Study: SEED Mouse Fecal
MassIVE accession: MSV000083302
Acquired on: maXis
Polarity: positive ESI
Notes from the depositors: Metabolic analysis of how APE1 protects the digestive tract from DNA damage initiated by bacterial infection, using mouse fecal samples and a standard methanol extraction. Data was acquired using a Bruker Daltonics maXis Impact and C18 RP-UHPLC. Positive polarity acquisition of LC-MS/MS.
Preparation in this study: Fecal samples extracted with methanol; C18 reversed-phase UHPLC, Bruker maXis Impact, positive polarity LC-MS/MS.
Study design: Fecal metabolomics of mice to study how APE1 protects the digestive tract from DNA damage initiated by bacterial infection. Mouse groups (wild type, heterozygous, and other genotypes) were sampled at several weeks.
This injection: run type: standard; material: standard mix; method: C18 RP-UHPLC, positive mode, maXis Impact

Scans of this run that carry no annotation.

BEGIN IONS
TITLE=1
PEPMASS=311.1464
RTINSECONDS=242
92.050 16
108.045 31
154.060 11
155.069 9
156.011 51
156.076 100
173.058 8
218.024 13
230.078 5
245.102 16
END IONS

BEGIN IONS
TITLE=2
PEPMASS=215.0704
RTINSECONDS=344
90.905 21
95.086 27
123.078 46
157.018 25
184.113 99
196.110 23
212.110 100
END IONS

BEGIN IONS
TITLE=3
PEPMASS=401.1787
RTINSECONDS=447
97.066 8
107.086 7
109.103 13
123.040 10
123.081 16
181.085 7
197.077 8
255.123 9
311.294 100
312.300 24
END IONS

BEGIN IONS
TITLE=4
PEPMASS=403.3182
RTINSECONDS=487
97.066 7
109.065 7
123.041 11
123.079 14
125.095 6
137.095 10
183.062 5
197.081 11
255.121 11
403.318 100
END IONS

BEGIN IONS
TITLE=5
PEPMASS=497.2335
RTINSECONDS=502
109.101 23
123.042 58
123.079 26
179.106 19
181.084 38
193.085 21
223.093 27
237.110 24
283.261 100
284.265 21
END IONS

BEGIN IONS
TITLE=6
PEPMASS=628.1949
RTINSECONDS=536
223.065 50
225.044 18
281.050 22
285.009 29
299.061 38
355.070 100
356.070 43
357.066 22
359.031 17
371.098 22
END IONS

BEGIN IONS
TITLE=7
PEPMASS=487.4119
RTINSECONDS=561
113.059 3
121.062 4
123.042 9
123.080 5
181.082 6
209.078 11
223.092 4
255.123 4
485.396 13
487.410 100
END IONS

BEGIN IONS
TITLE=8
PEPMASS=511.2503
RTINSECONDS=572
123.042 100
123.080 31
181.083 42
193.084 31
209.080 40
237.113 41
256.264 39
265.106 31
267.121 31
283.265 36
END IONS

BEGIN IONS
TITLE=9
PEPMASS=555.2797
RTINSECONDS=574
123.041 100
137.057 46
181.084 64
193.082 37
195.100 37
197.078 41
237.109 51
255.121 32
267.120 34
552.639 38
END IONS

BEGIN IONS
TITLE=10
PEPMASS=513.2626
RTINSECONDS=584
123.041 100
137.057 46
181.083 44
193.084 34
195.099 48
197.079 40
209.079 40
221.114 26
237.111 33
253.103 27
END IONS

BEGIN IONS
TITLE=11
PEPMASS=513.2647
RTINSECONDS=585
123.042 100
137.056 57
181.082 78
195.100 52
197.078 37
209.078 59
223.093 37
237.110 43
256.264 37
283.263 34
END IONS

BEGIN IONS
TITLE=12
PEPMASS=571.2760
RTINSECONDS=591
123.040 100
137.058 58
181.083 58
195.096 60
197.078 63
209.078 34
237.110 45
255.120 49
311.147 39
329.156 64
END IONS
